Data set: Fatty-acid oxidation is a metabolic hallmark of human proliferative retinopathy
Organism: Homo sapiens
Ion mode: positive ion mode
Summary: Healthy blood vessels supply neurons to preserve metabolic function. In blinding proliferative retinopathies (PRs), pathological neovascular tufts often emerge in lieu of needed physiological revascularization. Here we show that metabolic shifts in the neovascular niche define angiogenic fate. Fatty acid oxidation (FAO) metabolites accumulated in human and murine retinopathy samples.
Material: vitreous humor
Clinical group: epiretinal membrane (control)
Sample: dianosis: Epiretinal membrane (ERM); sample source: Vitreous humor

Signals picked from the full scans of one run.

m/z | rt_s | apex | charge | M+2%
276.144 | 113 | 4.5e5 | - | -
273.169 | 113 | 4.2e5 | - | -
173.081 | 113 | 4.1e5 | - | -
392.228 | 113 | 3.8e5 | - | -
241.107 | 113 | 3.4e5 | - | -
129.091 | 113 | 3.1e5 | - | -
374.217 | 113 | 2.8e5 | - | -
189.148 | 113 | 2.7e5 | - | -
302.160 | 113 | 2.5e5 | - | -
297.170 | 113 | 2.4e5 | - | -
145.122 | 113 | 2.3e5 | - | -
327.180 | 113 | 2.2e5 | - | -
244.154 | 113 | 2.2e5 | - | -
348.202 | 113 | 2.2e5 | - | -
346.186 | 113 | 2.2e5 | - | -
205.122 | 113 | 2.1e5 | - | -
262.165 | 113 | 2.1e5 | - | -
159.117 | 113 | 2.0e5 | - | -
185.081 | 113 | 2.0e5 | - | -
233.154 | 113 | 2.0e5 | - | -
235.133 | 113 | 1.9e5 | - | -
313.163 | 113 | 1.7e5 | - | -
332.207 | 113 | 1.7e5 | - | -
350.181 | 113 | 1.6e5 | - | -
406.207 | 113 | 1.5e5 | - | -
348.165 | 113 | 1.5e5 | - | -
287.149 | 113 | 1.4e5 | - | -
420.259 | 113 | 1.4e5 | - | -
300.180 | 113 | 1.3e5 | - | -
343.175 | 113 | 1.3e5 | - | -
464.249 | 113 | 1.2e5 | - | -
72.081 | 113 | 1.2e5 | - | -
194.067 | 113 | 1.1e5 | - | -
195.138 | 113 | 1.1e6 | 1 | -
107.070 | 113 | 4.6e5 | - | -
241.143 | 113 | 4.4e5 | - | -
271.154 | 113 | 3.4e5 | - | -
320.170 | 113 | 3.2e5 | - | -
229.143 | 113 | 3.1e5 | - | -
285.170 | 113 | 2.7e5 | - | -
316.175 | 113 | 2.4e5 | - | -
330.191 | 113 | 2.0e5 | - | -
172.133 | 113 | 1.9e5 | - | -
339.180 | 113 | 1.5e5 | - | -
325.165 | 113 | 1.3e5 | - | -
259.154 | 113 | 1.3e5 | - | -
274.165 | 114 | 9.2e5 | - | -
355.224 | 114 | 8.5e5 | - | -
289.274 | 114 | 5.7e5 | - | -
257.138 | 114 | 4.4e5 | - | -
272.149 | 114 | 4.3e5 | - | -
274.128 | 114 | 2.8e5 | - | -
429.227 | 114 | 2.0e5 | - | -
246.170 | 114 | 2.0e5 | - | -
384.295 | 114 | 1.9e5 | - | -
319.284 | 114 | 1.5e5 | - | -
364.196 | 114 | 1.5e5 | - | -
352.196 | 114 | 1.3e5 | - | -
306.300 | 114 | 1.2e5 | - | -
91.054 | 114 | 1.1e6 | - | -
85.028 | 114 | 1.9e5 | - | -
488.300 | 114 | 1.7e5 | - | -
81.033 | 114 | 1.1e5 | - | -
239.128 | 115 | 6.6e5 | - | -
416.226 | 115 | 2.7e5 | - | -
165.076 | 115 | 2.5e5 | - | -
459.249 | 115 | 1.9e5 | - | -
163.075 | 115 | 1.8e6 | - | -
83.060 | 115 | 1.6e6 | - | -
133.065 | 115 | 1.2e6 | 1 | -
421.232 | 115 | 1.0e6 | 1 | -
103.801 | 115 | 8.1e5 | - | -
279.123 | 115 | 5.7e5 | - | -
416.200 | 115 | 5.6e5 | - | -
277.107 | 115 | 5.5e5 | - | -
99.811 | 115 | 3.7e5 | - | -
416.174 | 115 | 3.1e5 | - | -
103.075 | 115 | 3.0e5 | - | -
117.070 | 115 | 2.7e5 | - | -
414.256 | 115 | 2.0e5 | - | -
133.063 | 115 | 1.9e5 | - | -
415.440 | 115 | 1.8e5 | - | -
132.081 | 115 | 1.7e5 | - | -
176.107 | 115 | 1.6e5 | - | -
414.986 | 115 | 1.5e5 | - | -
300.201 | 115 | 1.5e5 | - | -
145.049 | 115 | 1.5e5 | - | -
107.085 | 116 | 2.1e6 | 1 | -
147.065 | 116 | 1.1e6 | - | -
129.054 | 116 | 7.8e5 | - | -
275.258 | 116 | 4.9e5 | - | -
444.308 | 116 | 3.9e5 | - | -
127.039 | 116 | 3.6e5 | - | -
312.326 | 116 | 3.2e5 | - | -
104.052 | 116 | 2.5e5 | - | -
173.096 | 116 | 2.0e5 | - | -
213.102 | 117 | 8.0e5 | - | -
340.357 | 117 | 4.2e5 | 1 | -
203.106 | 117 | 1.8e5 | - | -
450.269 | 117 | 4.1e5 | - | -
278.160 | 117 | 3.2e5 | - | -
224.164 | 117 | 3.1e5 | - | -
446.254 | 117 | 1.8e5 | - | -
375.201 | 117 | 1.8e5 | - | -
179.085 | 117 | 1.6e5 | - | -
666.332 | 117 | 1.5e5 | - | -
455.188 | 117 | 1.4e5 | - | -
433.206 | 117 | 1.4e5 | - | -
285.094 | 118 | 2.2e6 | 1 | -
193.159 | 118 | 1.7e6 | - | -
290.160 | 118 | 1.6e6 | 1 | -
211.169 | 118 | 1.5e6 | 1 | -
450.233 | 118 | 1.1e6 | 1 | -
163.148 | 118 | 8.6e5 | 1 | -
175.148 | 118 | 7.7e5 | - | -
237.185 | 118 | 7.1e5 | 1 | -
254.211 | 118 | 6.3e5 | - | -
227.164 | 118 | 5.8e5 | - | -
181.159 | 118 | 5.6e5 | - | -
245.175 | 118 | 3.1e5 | - | -
336.290 | 118 | 3.0e5 | - | -
356.279 | 118 | 2.6e5 | - | -
242.175 | 118 | 2.5e5 | - | -
252.144 | 118 | 2.5e5 | - | -
200.201 | 118 | 1.9e5 | - | -
267.207 | 118 | 1.4e5 | - | -
236.201 | 118 | 1.3e5 | - | -
284.295 | 118 | 2.0e6 | 1 | -
217.107 | 118 | 1.7e6 | 1 | -
247.227 | 118 | 4.7e5 | - | -
149.132 | 118 | 4.5e5 | - | -
260.149 | 118 | 4.2e5 | - | -
431.384 | 118 | 3.9e5 | - | -
273.133 | 118 | 3.4e5 | - | -
190.122 | 118 | 3.2e5 | - | -
310.310 | 118 | 3.1e5 | - | -
408.308 | 118 | 3.0e5 | - | -
131.085 | 118 | 2.2e5 | - | -
359.206 | 118 | 1.8e5 | - | -
508.311 | 118 | 1.7e5 | - | -
250.178 | 118 | 1.4e5 | - | -
94.065 | 118 | 1.3e5 | - | -
401.337 | 119 | 8.8e5 | 1 | -
218.117 | 119 | 5.2e5 | - | -
295.227 | 119 | 4.5e5 | - | -
234.133 | 119 | 2.7e5 | - | -
381.217 | 119 | 2.7e5 | - | -
170.154 | 119 | 2.6e5 | - | -
332.207 | 119 | 2.4e5 | - | -
355.295 | 119 | 2.2e5 | - | -
315.180 | 119 | 2.1e5 | - | -
313.237 | 119 | 1.8e5 | - | -
201.164 | 119 | 1.4e5 | - | -
382.368 | 119 | 1.2e5 | - | -
279.019 | 119 | 7.6e5 | - | -
443.277 | 119 | 6.7e5 | - | -
282.279 | 119 | 5.2e5 | 1 | -
157.086 | 119 | 4.8e5 | - | -
329.157 | 119 | 4.7e5 | - | -
270.279 | 119 | 3.3e5 | - | -
242.211 | 119 | 2.1e5 | - | -
289.164 | 119 | 2.0e5 | - | -
324.201 | 119 | 1.5e5 | - | -
418.243 | 119 | 1.4e5 | - | -
265.003 | 120 | 1.9e6 | - | -
399.322 | 120 | 1.6e6 | 1 | -
352.233 | 120 | 1.9e5 | - | -
429.299 | 120 | 1.6e5 | - | -
298.136 | 120 | 1.4e5 | - | -
170.027 | 120 | 1.3e5 | - | -
453.188 | 120 | 1.2e5 | - | -
192.138 | 120 | 1.7e6 | 1 | -
327.264 | 120 | 1.7e6 | 1 | -
292.175 | 120 | 3.2e5 | - | -
273.089 | 120 | 2.9e5 | - | -
364.233 | 120 | 2.8e5 | - | -
390.313 | 120 | 1.8e5 | - | -
347.315 | 120 | 1.3e5 | - | -
336.201 | 121 | 8.8e5 | 1 | -
80.049 | 121 | 8.1e5 | - | -
376.318 | 121 | 5.4e5 | - | -
101.096 | 121 | 4.8e5 | - | -
333.300 | 121 | 4.7e5 | - | -
395.363 | 121 | 4.2e5 | - | -
82.065 | 121 | 3.7e5 | - | -
208.190 | 121 | 3.6e5 | - | -
229.120 | 121 | 3.3e5 | - | -
350.326 | 121 | 2.1e5 | - | -
236.222 | 121 | 1.2e5 | - | -
97.101 | 121 | 1.1e6 | - | -
584.263 | 121 | 7.8e5 | - | -
149.060 | 121 | 7.6e5 | - | -
212.201 | 121 | 6.7e5 | - | -
118.086 | 121 | 5.9e5 | - | -
287.110 | 121 | 3.4e5 | - | -
341.157 | 121 | 2.7e5 | - | -
355.190 | 121 | 1.5e5 | - | -
247.154 | 121 | 1.4e5 | - | -
352.321 | 122 | 1.5e6 | 1 | -
256.263 | 122 | 1.3e6 | 1 | -
